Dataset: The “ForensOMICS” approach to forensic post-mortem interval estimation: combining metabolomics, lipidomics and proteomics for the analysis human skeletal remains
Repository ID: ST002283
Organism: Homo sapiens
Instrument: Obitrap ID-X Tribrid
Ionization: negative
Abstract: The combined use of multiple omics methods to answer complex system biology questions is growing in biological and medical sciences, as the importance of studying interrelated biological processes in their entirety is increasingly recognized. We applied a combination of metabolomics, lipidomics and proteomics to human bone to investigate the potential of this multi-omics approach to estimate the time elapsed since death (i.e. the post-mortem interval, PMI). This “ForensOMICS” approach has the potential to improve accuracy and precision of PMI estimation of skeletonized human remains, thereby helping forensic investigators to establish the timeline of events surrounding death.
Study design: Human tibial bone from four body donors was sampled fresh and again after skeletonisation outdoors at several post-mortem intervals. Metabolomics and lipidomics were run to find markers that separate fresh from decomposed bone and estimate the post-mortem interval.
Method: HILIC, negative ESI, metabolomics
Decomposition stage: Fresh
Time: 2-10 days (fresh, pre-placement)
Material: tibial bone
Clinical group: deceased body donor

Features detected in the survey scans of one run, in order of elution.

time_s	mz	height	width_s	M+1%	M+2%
597	909.734	5.3e4	8	-	-
597	661.399	3.0e4	9	-	-
597	883.599	3.5e4	40	-	-
598	698.627	1.2e5	6	48	-
598	717.566	4.0e4	3	-	-
598	759.614	3.6e4	6	-	-
598	1046.700	4.7e4	9	-	-
599	858.699	3.2e4	4	-	-
600	936.754	1.1e5	12	-	-
600	968.782	4.0e4	10	-	-
600	1005.731	6.8e4	16	-	-
601	1025.722	3.9e4	8	-	-
601	1015.692	3.2e4	11	70	-
602	696.604	8.4e4	4	-	-
602	1009.695	3.2e4	12	57	-
602	416.282	7.5e4	32	-	-
602	967.777	7.2e4	11	-	-
602	1045.698	7.2e4	11	-	-
602	359.261	6.2e4	9	-	-
602	406.305	3.2e4	42	-	-
603	1071.715	5.1e4	10	-	-
603	1030.793	3.5e4	12	-	-
603	949.408	2.9e4	6	-	-
603	684.603	7.2e4	5	-	-
603	545.313	3.5e4	36	-	-
603	1046.768	3.3e4	4	-	-
604	957.644	3.6e4	7	-	-
604	477.342	3.9e4	17	-	-
604	1072.716	3.7e4	10	62	-
604	768.669	3.7e4	6	57	-
604	495.360	3.0e4	14	-	-
605	738.659	8.9e4	5	49	-
605	951.715	6.4e4	9	-	-
605	685.607	4.8e4	7	66	-
605	758.462	3.6e4	42	-	-
605	735.543	3.0e4	38	-	-
605	997.786	2.9e4	12	-	-
606	1007.751	1.2e5	25	65	-
606	489.285	4.0e4	29	-	-
607	658.589	1.1e5	4	52	31
607	690.638	7.4e4	5	45	-
607	1023.806	3.4e4	9	62	-
608	702.614	6.0e4	5	51	44
609	915.726	8.6e4	10	62	25
609	981.790	4.6e4	13	60	-
609	438.872	2.9e4	27	-	-
611	700.599	9.7e4	5	36	-
611	909.687	4.4e4	14	-	-
611	654.593	3.4e4	6	-	-
611	719.628	7.7e4	5	51	-
611	774.624	5.6e4	6	-	-
611	634.610	4.9e4	5	44	-
611	1007.808	4.1e4	11	-	-
611	810.575	4.0e4	5	61	-
611	424.909	3.6e4	34	-	-
611	993.752	3.3e4	9	-	-
611	746.595	3.3e4	4	-	-
611	358.859	3.0e4	13	-	-
612	946.739	1.4e5	10	-	-
612	716.536	5.3e4	3	-	-
612	742.654	4.8e4	5	62	-
612	738.576	4.5e4	5	-	-
612	935.706	4.4e4	7	74	70
612	816.592	3.9e4	5	60	-
612	714.538	2.9e4	5	-	-
613	969.743	3.3e4	14	-	-
613	757.461	6.8e4	50	-	-
613	803.598	6.1e4	6	53	-
614	436.875	8.8e4	17	-	-
614	712.836	4.1e4	11	-	-
614	995.765	3.8e4	7	-	-
614	718.853	3.1e4	8	-	-
615	953.760	1.1e5	11	68	24
615	520.908	9.9e4	15	-	-
615	572.849	5.9e4	12	-	-
615	412.121	5.1e4	28	-	-
615	439.282	4.3e4	14	-	-
615	640.837	4.0e4	12	-	-
615	971.752	3.7e4	12	73	-
615	881.705	3.6e4	11	63	-
615	1012.798	3.6e4	11	-	-
615	566.833	2.9e4	18	-	-
615	757.545	2.9e4	23	-	-
616	576.861	9.8e4	22	-	-
616	510.879	5.2e4	14	-	-
616	582.878	1.1e5	16	-	-
616	644.849	5.6e4	15	-	-
616	965.737	4.1e4	12	58	-
616	498.845	3.2e4	16	-	-
616	430.858	3.1e4	18	-	-
617	937.764	1.0e5	17	-	-
617	1038.822	8.0e4	15	-	-
617	867.631	7.7e4	13	62	54
617	650.866	6.4e4	11	-	-
617	588.895	5.0e4	16	-	-
617	910.686	3.2e4	16	-	-
617	504.862	7.5e4	18	-	-
617	964.784	6.1e4	20	-	-
617	483.326	5.3e4	15	-	-
617	578.866	4.1e4	13	-	-
